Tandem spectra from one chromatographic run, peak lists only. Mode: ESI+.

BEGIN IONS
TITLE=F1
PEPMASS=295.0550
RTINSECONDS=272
151.0876 13
179.0808 39
212.0750 4
240.1023 5
250.0850 4
250.1548 100
251.0951 6
251.1299 5
251.1579 19
252.0988 5
254.1141 7
267.0901 8
268.0964 6
268.1310 7
270.1112 6
277.0954 4
278.1477 7
279.1675 5
280.0941 5
281.0938 4
281.1112 4
295.0511 4
END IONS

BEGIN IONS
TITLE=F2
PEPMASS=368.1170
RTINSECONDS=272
233.0870 17
272.1014 15
282.1012 13
308.1325 12
310.1419 13
312.0823 17
312.1227 13
325.1062 20
325.1591 22
326.1380 13
329.1691 21
342.1746 13
350.1215 16
350.1413 17
350.1739 13
351.1148 17
351.1378 18
351.1627 15
352.1265 17
352.1562 22
353.1418 32
368.1171 100
END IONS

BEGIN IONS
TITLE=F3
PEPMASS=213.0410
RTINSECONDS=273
144.0867 43
156.0940 46
159.0851 48
160.0746 38
169.0839 35
171.0815 48
171.0956 39
172.0748 47
173.0652 45
175.0572 66
184.0783 53
185.0667 83
185.1023 45
186.0667 100
186.0868 89
188.0694 54
196.0754 36
197.0612 74
197.0776 37
198.0800 40
199.0589 37
211.0838 36
END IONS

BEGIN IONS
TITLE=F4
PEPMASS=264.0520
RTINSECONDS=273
179.0852 46
221.0805 84
221.1052 91
222.0970 50
224.0736 42
224.1062 65
225.1256 45
235.0787 55
236.0984 100
237.0681 42
237.0973 63
238.0885 45
238.1234 59
239.1138 51
240.1018 55
245.0815 71
245.0941 64
246.0991 78
247.0984 40
248.0903 70
249.0972 52
250.0837 71
END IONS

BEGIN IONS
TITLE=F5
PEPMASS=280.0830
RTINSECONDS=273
131.0484 29
173.0953 19
197.0894 22
201.0462 100
202.0530 26
202.0870 26
223.0939 31
223.1157 45
224.0964 16
234.0886 22
239.1098 23
241.0847 21
250.0863 26
251.0950 30
251.1192 22
252.1040 23
253.0836 21
255.1039 18
264.0974 36
265.0986 20
266.0832 19
268.0642 17
END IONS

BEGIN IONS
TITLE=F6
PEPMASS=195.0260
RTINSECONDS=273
110.0718 9
138.0669 100
138.0911 5
139.0619 5
152.0578 5
153.0655 5
157.0808 7
165.0727 5
166.0719 8
167.0718 10
168.0813 10
169.0524 4
169.0737 6
169.0999 4
170.0629 5
170.0845 4
170.1019 4
179.0779 13
180.0917 8
181.0858 5
182.1030 5
193.0851 4
END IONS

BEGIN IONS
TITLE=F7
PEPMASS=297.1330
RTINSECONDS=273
159.0787 19
173.0964 17
181.1015 13
185.0982 24
215.1476 14
240.1013 13
241.1541 16
250.1555 25
251.1170 14
251.1419 15
254.1185 19
256.0974 21
268.0967 34
271.1025 14
279.0652 16
279.1009 20
279.1751 100
280.0982 23
280.1400 17
281.0981 13
282.0856 14
282.1116 28
END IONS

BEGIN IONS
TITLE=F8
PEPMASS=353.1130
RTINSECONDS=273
217.1009 11
280.1330 100
281.1372 17
294.1435 6
296.1185 6
306.1060 6
307.1339 6
308.1264 8
311.1421 5
313.1760 16
324.1202 6
325.1546 99
326.1559 19
334.0972 6
334.1127 5
335.1376 5
336.1193 9
337.1101 9
337.1272 6
337.1576 7
338.1133 6
338.1388 10
END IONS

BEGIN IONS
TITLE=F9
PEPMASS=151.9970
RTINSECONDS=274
114.0459 65
127.0484 100
128.1027 74
129.0721 74
END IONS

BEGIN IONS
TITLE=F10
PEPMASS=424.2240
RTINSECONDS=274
154.1234 54
297.1108 41
380.1388 61
381.1416 60
381.1912 63
382.1434 51
385.1238 40
386.1332 50
395.1646 51
405.1628 37
406.1472 53
406.1683 75
406.2240 38
407.1505 100
407.1961 40
408.1755 84
409.1306 47
410.1539 45
END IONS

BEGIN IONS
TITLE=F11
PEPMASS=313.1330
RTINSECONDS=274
203.0864 40
254.0809 48
255.1186 38
266.1130 48
267.0858 46
267.1113 43
269.1048 47
269.1347 58
270.1113 60
271.1061 57
272.1139 43
285.1108 68
285.1669 57
286.1136 41
294.0773 60
294.1146 100
295.1055 48
296.0992 88
296.1258 54
297.1004 59
298.1103 58
299.1272 41
END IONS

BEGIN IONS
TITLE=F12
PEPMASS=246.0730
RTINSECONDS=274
133.0524 11
138.0591 21
175.0370 12
178.0842 14
185.1006 12
199.0809 14
204.0828 18
204.0971 26
205.1111 13
208.0794 17
216.1030 18
217.1026 24
218.0702 24
218.1130 14
219.0832 22
219.1132 14
221.0874 14
221.1350 13
228.0821 12
229.0874 24
230.0772 19
246.0737 100
END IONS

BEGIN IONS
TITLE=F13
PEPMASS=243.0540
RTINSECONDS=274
121.0760 45
122.0888 23
136.1004 100
137.1056 94
162.0784 24
172.0766 22
186.0852 27
199.0826 35
200.0741 44
200.1015 33
203.0756 25
214.0905 35
214.1223 36
216.0675 28
216.1052 37
218.0890 31
224.0706 32
224.1080 40
227.0802 33
228.0661 26
228.0830 26
228.1021 23
END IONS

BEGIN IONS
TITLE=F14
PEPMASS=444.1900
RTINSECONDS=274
150.0777 100
253.0954 56
268.0976 69
385.1517 65
388.1427 60
399.1694 68
403.1527 69
412.1705 63
412.2443 57
416.1636 59
418.1730 65
418.2084 55
425.1575 75
426.1386 60
426.1666 66
426.2009 68
427.1642 95
428.1694 100
430.1311 57
430.1666 82
END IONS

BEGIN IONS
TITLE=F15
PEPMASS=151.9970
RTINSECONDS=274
115.0507 100
127.0523 27
150.0479 40
END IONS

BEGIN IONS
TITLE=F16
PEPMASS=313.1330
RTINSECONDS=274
161.0649 41
191.1187 44
203.0816 55
214.0895 35
254.1177 38
266.1203 39
267.1209 47
269.1098 34
269.1394 40
270.0999 34
271.0630 36
272.1019 39
273.1055 34
284.0949 39
284.1267 39
285.1212 82
286.1110 53
294.1124 100
295.1409 36
296.0949 67
298.1032 34
298.1267 51
END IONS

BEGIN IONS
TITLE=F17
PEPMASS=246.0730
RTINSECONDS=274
106.0635 9
137.0199 10
161.0792 9
179.0769 12
203.0921 13
204.0760 25
205.0701 20
216.0898 10
218.1194 23
219.1010 14
222.0979 9
227.0712 15
228.0613 9
228.1019 10
229.0572 10
229.0720 10
229.0879 21
230.0815 15
231.0913 16
231.1465 10
232.0681 12
246.0714 100
END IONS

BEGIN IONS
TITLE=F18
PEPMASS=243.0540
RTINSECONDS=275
136.0992 84
137.1097 42
169.0640 53
174.0896 33
183.0716 32
186.0576 28
187.0975 63
188.0693 34
198.0860 44
200.0494 64
202.0378 30
202.0841 41
214.0856 100
215.1128 42
216.0967 48
217.0837 50
226.0434 28
226.0582 40
226.0862 62
227.0933 53
228.0815 46
229.0941 56
END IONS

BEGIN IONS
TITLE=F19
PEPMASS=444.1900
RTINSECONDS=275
250.1058 57
331.0985 59
387.1460 63
398.2608 72
399.2013 71
400.1267 60
400.1610 68
402.2017 64
404.1363 80
404.1854 60
414.2207 55
417.1535 57
426.1623 86
427.1300 100
428.1429 85
428.1689 88
428.2144 79
429.1796 68
430.1353 87
END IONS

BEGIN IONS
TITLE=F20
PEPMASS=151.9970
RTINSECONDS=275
114.0452 36
127.0509 100
127.0608 37
149.1547 82
150.0412 74
END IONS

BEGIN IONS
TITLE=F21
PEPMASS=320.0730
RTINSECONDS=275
178.1084 4
188.0710 7
213.0837 3
233.0675 100
234.0691 13
260.0909 53
261.0957 5
264.0979 4
277.1107 4
278.1154 6
280.0901 4
288.0865 19
289.0881 6
292.1323 3
294.1091 4
303.0872 5
303.1105 5
303.1658 4
304.0915 4
304.1183 4
305.1263 4
306.1152 4
END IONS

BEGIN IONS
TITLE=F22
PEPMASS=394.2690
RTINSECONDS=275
96.0445 100
246.1226 55
292.0970 31
335.0900 29
336.1202 40
350.1485 60
350.1789 32
351.1316 28
351.1761 31
352.1160 32
352.1544 38
353.1331 35
375.1242 31
375.1715 38
376.1170 57
376.1850 28
377.1465 39
377.1880 27
378.1344 48
378.1671 46
379.1411 64
379.1668 33
END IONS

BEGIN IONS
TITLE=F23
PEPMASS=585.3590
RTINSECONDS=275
81.0698 4
123.1172 15
145.0507 5
159.0646 4
202.1069 23
216.1243 10
324.2162 26
325.2206 7
331.1869 4
332.1925 3
371.2172 100
372.2192 17
373.2224 4
378.2457 3
397.2365 5
524.1844 3
567.2006 4
567.2516 3
569.2022 4
570.2068 4
END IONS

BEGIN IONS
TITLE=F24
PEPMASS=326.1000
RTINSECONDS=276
216.1036 7
258.1082 6
269.0812 9
280.1332 24
281.1287 15
282.1140 8
283.0980 11
284.1251 7
285.1140 7
298.1021 6
307.1079 11
307.1395 6
308.0933 8
308.1292 11
308.1622 9
309.1197 10
310.0735 7
310.1066 9
310.1346 9
311.1233 5
312.1382 6
326.1017 100
END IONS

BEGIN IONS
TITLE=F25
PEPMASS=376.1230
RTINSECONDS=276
329.1857 35
331.1503 35
332.1311 51
333.1309 46
333.1628 35
335.1448 40
336.1242 45
347.0955 39
348.1194 42
348.1526 64
350.1433 35
352.1491 45
357.1172 45
357.1814 74
358.1373 33
359.1215 33
359.1775 32
360.1412 67
360.1724 39
361.1301 100
361.1619 51
362.1337 44
END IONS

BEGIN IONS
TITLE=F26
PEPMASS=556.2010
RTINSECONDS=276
203.0691 7
240.0986 8
309.0890 7
375.1259 11
379.1216 8
383.1592 7
445.1778 9
496.1735 9
501.2380 14
509.2903 9
510.1977 7
527.1768 13
537.1973 7
538.1565 7
538.1788 7
538.2099 12
539.1616 8
540.1811 8
540.2103 11
542.1664 7
542.2140 7
556.2074 100
END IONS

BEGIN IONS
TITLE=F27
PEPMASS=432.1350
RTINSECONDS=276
136.0604 28
273.1219 22
275.1351 20
307.1142 21
335.1761 28
335.1929 100
336.1966 19
373.1255 20
376.1219 24
385.1631 24
389.1260 21
390.1355 37
413.1539 26
414.1220 22
414.1774 20
414.2611 20
415.1455 38
415.1766 22
416.1471 85
416.1822 23
417.1799 61
418.1561 30
END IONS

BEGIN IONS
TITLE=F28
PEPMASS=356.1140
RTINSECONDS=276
163.1224 38
215.1109 21
233.0780 24
246.1132 37
309.1085 29
311.1750 43
312.1546 31
313.1383 32
313.1887 20
314.1027 21
315.1008 22
327.1341 27
337.1513 29
338.1122 24
338.1424 64
338.1839 21
339.1367 44
340.1074 46
340.1474 39
341.1152 21
341.1559 22
356.1125 100
END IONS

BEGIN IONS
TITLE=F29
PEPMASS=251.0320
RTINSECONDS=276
139.0504 47
182.0558 100
182.0671 64
186.1266 46
190.0873 43
196.0961 41
197.0925 39
209.0763 89
210.0786 75
211.0907 68
212.0747 44
222.0907 100
225.0574 41
225.0864 75
234.0712 54
234.0886 39
234.1403 50
236.0745 100
236.1049 91
237.0869 62
237.1069 39
239.0870 52
END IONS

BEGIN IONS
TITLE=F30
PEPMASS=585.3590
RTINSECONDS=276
99.0455 5
102.0928 7
115.0376 4
123.1163 5
159.0647 20
202.1047 5
216.1217 100
217.1256 12
324.2134 4
371.2178 20
372.2226 5
407.1597 4
455.1829 5
525.1738 4
525.2346 4
538.3394 8
540.2173 4
555.2037 3
557.1824 4
568.2299 4
569.1862 4
570.1975 6
END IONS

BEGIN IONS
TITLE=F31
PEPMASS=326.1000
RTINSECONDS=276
213.0935 50
217.1026 42
252.1366 51
280.1346 98
282.1097 39
283.1060 53
284.1254 42
285.0981 45
286.1085 64
296.1255 62
298.1117 51
307.1051 54
307.1206 85
308.0915 100
308.1281 69
309.0967 81
309.1246 40
310.0862 73
310.1337 58
311.0967 57
311.1367 62
312.1224 50
END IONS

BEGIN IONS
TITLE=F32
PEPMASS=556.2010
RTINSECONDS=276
320.0683 64
401.1449 36
406.1811 41
411.1223 40
419.1879 51
445.1942 43
509.2816 38
511.1848 37
513.2700 45
517.1347 39
537.1581 98
538.1445 40
538.1705 42
538.2227 100
539.1706 51
539.2003 68
539.2292 49
540.1788 75
540.2941 45
541.1746 59
541.2392 50
542.2001 51
END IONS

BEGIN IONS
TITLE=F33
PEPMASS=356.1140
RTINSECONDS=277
163.1224 14
233.0771 12
244.0899 16
271.0850 11
298.1480 12
310.1465 14
311.1356 15
311.1766 18
312.1154 16
313.1294 14
314.1073 11
316.1085 11
327.1648 11
330.1144 14
337.1320 34
338.1292 15
338.1451 11
339.1282 11
339.1600 12
340.1348 12
341.1085 13
356.1155 100
END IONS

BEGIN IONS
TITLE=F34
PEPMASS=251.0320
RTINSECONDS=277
182.0589 88
183.0659 32
196.0741 40
197.0763 35
208.0748 47
209.0698 39
209.1610 81
210.0923 38
211.0934 50
212.0697 65
222.0818 34
222.0988 38
223.0912 46
224.1034 38
224.1255 36
225.0955 100
226.0876 72
234.0949 47
236.0701 65
236.0822 33
237.0875 41
240.0782 55
END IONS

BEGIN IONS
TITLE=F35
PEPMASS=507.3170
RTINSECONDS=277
157.1047 1
281.1468 6
322.1394 2
348.2257 6
349.2250 2
376.2205 3
394.2309 26
395.2313 5
444.2185 1
446.1581 2
461.2558 1
463.2383 2
465.1875 3
466.1783 2
488.1643 2
489.1509 2
489.1853 2
490.1837 2
491.1806 2
492.1515 2
492.1941 2
507.3143 100
END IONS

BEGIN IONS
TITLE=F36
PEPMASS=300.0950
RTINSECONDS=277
148.0757 18
153.1027 54
239.0966 13
240.1103 16
241.0785 12
254.1104 16
255.1478 100
256.0969 13
256.1489 17
258.1146 16
271.1202 14
272.1266 13
281.0861 21
281.1301 15
282.0765 14
282.1131 20
283.0887 15
283.1388 42
283.1522 18
284.1266 30
284.1472 29
287.1108 12
END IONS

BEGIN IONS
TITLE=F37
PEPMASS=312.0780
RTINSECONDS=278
167.1168 27
203.0694 94
254.0804 47
255.0916 14
267.1094 17
268.0984 18
269.0901 39
269.1235 21
270.0729 15
270.1475 14
271.0735 13
284.0946 12
284.1301 22
286.1028 14
293.0878 13
294.1113 42
295.1043 17
296.0905 100
296.1317 30
297.0697 14
297.0929 19
298.0860 16
END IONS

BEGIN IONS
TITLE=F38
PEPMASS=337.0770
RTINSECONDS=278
138.0533 91
203.0923 65
290.0803 84
291.1476 69
292.0935 71
294.1496 83
295.0993 72
296.0914 71
296.1338 96
308.0925 81
308.1298 97
310.1110 64
310.1389 86
319.1136 82
320.0934 100
320.1296 81
321.0739 71
321.1209 79
322.0810 73
322.1049 78
322.1428 89
323.1295 94
END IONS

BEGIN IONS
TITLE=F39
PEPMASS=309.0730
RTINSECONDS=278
152.1460 55
203.0698 100
228.0641 28
254.1251 43
267.0667 33
267.0939 35
267.1495 30
269.0803 37
271.0983 31
280.1043 38
282.1089 38
284.1129 26
290.1185 33
291.1093 39
291.1497 28
292.0902 36
292.1354 46
293.0841 29
293.1150 44
294.0864 49
294.1163 39
295.1125 42
END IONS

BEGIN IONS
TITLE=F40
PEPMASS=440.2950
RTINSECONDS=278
137.0608 69
269.0864 57
282.1035 73
309.1281 63
331.1229 63
362.1778 69
394.1645 59
395.1625 63
396.1562 76
398.1979 73
399.1240 64
399.1558 67
411.1635 70
422.1470 83
422.1689 70
422.2342 60
423.1496 77
423.1959 61
424.1408 79
424.1756 100
425.1354 66
426.1597 81
END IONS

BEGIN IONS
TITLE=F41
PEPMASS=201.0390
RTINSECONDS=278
130.0671 33
133.1541 38
135.0560 70
142.0582 40
144.0816 45
145.0554 42
160.0704 54
161.0699 66
164.0571 80
168.0923 32
172.0746 100
173.1042 56
174.0891 38
175.0402 49
175.0624 40
175.0821 50
182.0544 33
184.0785 62
184.1046 35
186.0904 73
187.0948 35
201.0398 95
END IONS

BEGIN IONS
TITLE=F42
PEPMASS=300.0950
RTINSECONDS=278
148.0761 49
153.1039 49
188.0677 38
230.0811 44
242.1006 37
243.1183 37
255.0914 43
255.1117 73
255.1474 100
256.1397 62
257.0774 68
258.0804 57
258.1118 61
259.1189 50
271.0909 51
272.1287 46
281.0795 77
282.1151 71
283.0634 51
284.0662 44
284.1262 67
286.1097 46
END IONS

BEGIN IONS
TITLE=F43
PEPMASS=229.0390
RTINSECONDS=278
125.0697 29
146.0632 31
149.9640 29
162.0900 41
164.0716 63
186.0882 29
187.0791 54
188.0724 29
200.0621 27
200.1084 52
201.0763 32
201.1021 57
202.0873 54
203.0887 32
204.1016 100
212.0716 61
213.0545 37
213.0774 31
214.0591 30
214.0839 34
214.1161 38
227.0752 28
END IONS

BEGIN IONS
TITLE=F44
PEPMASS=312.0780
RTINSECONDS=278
203.0686 71
242.1145 40
244.0963 45
254.0811 47
265.1644 36
266.1156 47
268.1017 43
268.1479 32
269.0882 38
269.1257 59
270.0844 33
270.1100 48
283.0951 39
284.0959 46
284.1276 45
293.0845 40
293.1295 36
294.1159 55
296.0914 100
296.1271 86
297.0956 54
299.0877 36
END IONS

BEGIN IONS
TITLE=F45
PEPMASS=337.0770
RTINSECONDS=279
138.0639 36
238.0979 37
252.1055 33
265.0944 33
279.0941 36
281.0759 39
292.1325 37
295.1107 39
295.1475 72
296.1293 44
297.1164 50
299.0284 36
308.1288 42
309.1150 54
318.1151 68
319.1490 34
320.0891 42
320.1313 80
321.1017 100
321.1327 33
322.1027 56
323.0909 41
END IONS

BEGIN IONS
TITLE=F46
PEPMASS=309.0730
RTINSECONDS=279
221.1056 58
239.1119 93
243.1004 51
254.1122 85
262.0871 66
265.1021 85
266.0946 72
266.1217 86
267.0938 53
267.1245 55
281.1144 48
281.1321 57
282.1184 100
284.1280 69
292.0699 53
292.0939 70
293.0730 61
293.1274 98
293.1495 50
294.0890 58
294.1173 52
295.0856 66
END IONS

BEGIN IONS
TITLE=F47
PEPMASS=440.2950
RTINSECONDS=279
134.0947 16
187.0705 22
311.1063 18
360.1473 16
383.1421 33
395.1584 16
398.2682 100
399.1480 20
409.0730 17
421.1868 19
422.1425 19
422.1685 21
423.1723 34
423.2022 20
424.1674 26
424.2124 18
424.2532 19
425.1425 23
440.2921 61
END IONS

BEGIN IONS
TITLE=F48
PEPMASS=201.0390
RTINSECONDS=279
144.0837 30
145.0699 65
146.0583 41
155.0496 42
157.0640 38
158.0633 29
158.0932 37
159.0918 80
160.0728 42
164.0634 83
172.0793 100
173.0686 87
174.0920 64
175.0470 40
175.0765 37
183.0441 35
184.0767 55
185.0620 52
185.0867 34
187.0732 27
189.0816 48
196.0857 28
END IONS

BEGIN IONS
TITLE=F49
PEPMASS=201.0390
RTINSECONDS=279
91.0455 36
118.0696 54
130.0648 38
144.0827 59
148.0965 52
154.0616 43
156.0554 37
157.0598 100
159.0749 38
159.0905 64
160.0763 55
161.0696 52
164.0607 71
172.0764 83
172.0995 54
174.0924 97
176.0697 66
185.0570 57
186.0535 83
187.0675 40
189.0768 59
199.0925 59
END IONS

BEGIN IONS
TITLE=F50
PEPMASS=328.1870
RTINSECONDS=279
110.0599 100
215.1178 34
244.9854 36
256.1011 32
270.0724 41
271.0976 35
271.2176 44
283.1461 32
285.1424 34
286.0145 29
286.1048 42
298.1081 38
299.1100 30
301.1452 39
302.1754 30
309.1195 46
310.1027 89
310.1463 61
311.1108 82
312.1190 49
312.1558 49
END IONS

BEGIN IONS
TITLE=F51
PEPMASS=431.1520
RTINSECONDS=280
147.0446 42
153.1021 29
221.1633 25
224.1242 17
271.1267 13
316.1387 31
328.1432 100
329.1458 32
340.1227 14
385.1557 22
386.1464 26
387.1650 19
388.2459 14
389.1485 17
389.1768 24
389.2506 14
391.1757 18
413.1606 15
414.1383 43
415.1624 16
416.1406 12
416.1654 12
END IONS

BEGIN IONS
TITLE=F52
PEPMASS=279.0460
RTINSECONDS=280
194.0937 9
201.0459 100
202.0514 12
225.0767 9
233.1376 8
236.0768 8
237.1051 14
238.0811 12
239.1096 13
250.0736 11
250.0903 10
250.1113 9
251.1115 16
252.0984 27
254.0839 15
254.1140 16
261.0624 14
263.0874 11
263.1148 12
264.0808 10
265.1161 10
266.1131 10
END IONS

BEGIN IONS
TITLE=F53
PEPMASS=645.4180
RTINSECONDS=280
225.1273 29
293.1494 47
312.1681 31
373.1252 30
608.2045 28
613.2342 36
613.3066 35
621.2668 27
626.2261 67
627.2491 46
627.3654 100
628.1921 44
628.2751 44
628.3693 27
629.1785 31
629.2217 31
629.2558 28
629.2863 46
629.3627 28
630.2194 36
630.2541 51
631.2007 51
END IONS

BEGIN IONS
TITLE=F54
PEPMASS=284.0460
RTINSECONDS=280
175.0785 53
217.0868 88
225.0916 49
227.1433 70
239.1431 64
240.1015 63
241.0973 60
242.1156 100
243.0571 39
243.0863 43
243.1101 57
256.1039 50
257.0782 55
258.1100 61
266.0798 69
267.1738 41
268.0597 45
268.0948 73
269.0708 67
269.0882 39
269.1073 58
270.0864 56
END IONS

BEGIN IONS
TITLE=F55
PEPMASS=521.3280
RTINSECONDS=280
147.0786 11
201.0540 39
231.0640 48
233.0829 21
255.1748 11
265.1574 13
283.1666 11
325.1449 10
327.1249 16
339.1206 10
351.1219 14
353.1382 22
354.1432 10
482.2713 11
485.2303 45
486.2374 11
503.2424 100
504.1430 15
504.2440 41
505.1541 12
505.2193 10
505.2429 10
END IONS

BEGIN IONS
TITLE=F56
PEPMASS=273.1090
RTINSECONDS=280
228.0952 36
229.0720 39
230.0793 37
231.0742 46
231.0925 26
231.1150 34
232.0558 36
232.0893 44
233.0381 100
233.0659 37
246.1045 46
247.0584 31
249.0944 37
254.0772 55
254.1159 65
255.0817 30
255.1201 39
256.0951 53
256.1313 33
257.0959 85
258.1021 31
258.2033 28
END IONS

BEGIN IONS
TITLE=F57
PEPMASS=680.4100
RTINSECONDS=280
166.8198 9
188.0681 8
361.1085 9
403.1620 15
424.2109 9
479.2291 9
490.1441 9
567.2795 100
568.2737 23
568.3003 19
609.3060 8
636.2697 9
636.3407 13
661.2366 14
661.2762 12
662.2204 10
662.2534 14
662.3121 8
663.2611 15
664.2482 13
664.3047 9
665.2526 9
END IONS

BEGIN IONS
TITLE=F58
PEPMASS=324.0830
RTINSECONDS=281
201.1017 26
210.1274 25
223.0638 22
244.9890 66
254.1230 25
263.1052 23
263.1444 23
267.1161 24
280.0909 22
281.1205 36
298.1021 32
306.0778 33
306.1230 43
307.1329 100
307.1494 22
308.0964 29
308.1234 27
308.1372 26
309.0869 24
309.1211 34
309.1454 21
324.0832 91
END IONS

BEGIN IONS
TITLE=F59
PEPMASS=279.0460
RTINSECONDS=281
201.0472 100
202.0562 14
207.0872 13
237.1050 14
250.0881 10
251.0721 14
251.1116 10
252.0665 12
252.1026 16
253.0850 9
253.1019 10
254.0831 21
254.1168 17
261.1028 12
262.0415 10
262.0886 22
263.0724 11
263.0935 11
263.1143 12
264.1146 12
265.1003 14
266.0608 13
END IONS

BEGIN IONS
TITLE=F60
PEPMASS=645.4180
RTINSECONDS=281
143.0862 40
171.0808 29
265.1611 38
266.1586 44
284.1700 46
292.1042 31
293.1553 84
311.1646 100
312.1574 34
350.1219 31
424.2236 77
533.2806 30
547.1349 29
571.1754 30
585.2061 37
603.2811 44
626.2917 35
628.2613 44
628.3445 32
629.1889 46
629.2192 29
629.2745 32
END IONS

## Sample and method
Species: Lecanicillium psalliotae
Acquired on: Xevo TQ MS
Strain: H35
Medium: coffee
Data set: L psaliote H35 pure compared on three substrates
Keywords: Hyperparasite fungi
Accession: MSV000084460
